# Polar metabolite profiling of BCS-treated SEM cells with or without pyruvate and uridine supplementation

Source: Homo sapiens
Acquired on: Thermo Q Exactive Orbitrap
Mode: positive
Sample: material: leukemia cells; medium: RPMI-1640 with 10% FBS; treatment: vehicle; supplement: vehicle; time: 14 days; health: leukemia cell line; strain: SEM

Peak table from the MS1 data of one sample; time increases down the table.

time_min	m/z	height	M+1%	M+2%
1.88	392.252	5.2e5	-	-
1.88	782.591	5.1e5	52	-
1.88	692.515	4.1e5	-	-
1.88	78.503	3.6e5	-	-
1.88	81.392	3.5e5	-	-
1.88	267.194	3.2e5	-	-
1.88	866.650	2.9e5	-	-
1.88	159.064	2.5e5	-	-
1.88	826.622	2.1e5	-	-
1.90	387.191	5.4e5	-	-
1.90	368.262	4.1e5	-	-
1.90	842.650	3.9e5	-	-
1.90	331.001	3.3e5	-	-
1.90	415.209	3.2e5	-	-
1.90	729.585	3.0e5	-	-
1.90	778.529	3.0e5	-	-
1.90	303.230	2.8e5	-	-
1.90	505.410	2.8e5	-	-
1.90	269.210	2.7e5	-	-
1.90	402.189	2.5e5	-	-
1.90	870.684	2.5e5	-	-
1.90	284.221	2.3e5	-	-
1.93	717.584	5.1e5	-	-
1.93	277.200	4.8e5	-	-
1.93	306.124	4.7e5	-	-
1.93	78.285	4.0e5	-	-
1.93	308.278	3.5e5	-	-
1.93	291.252	3.3e5	-	-
1.93	243.182	3.2e5	-	-
1.93	293.174	3.2e5	-	-
1.93	115.075	3.2e5	-	-
1.93	460.201	2.9e5	-	-
1.93	343.186	2.8e5	-	-
1.93	255.122	2.7e5	-	-
1.93	414.225	2.3e5	-	-
1.93	756.576	2.1e5	-	-
1.95	811.660	5.5e5	-	-
1.95	293.195	5.4e5	-	-
1.95	162.076	5.0e5	-	-
1.95	106.013	4.9e5	-	-
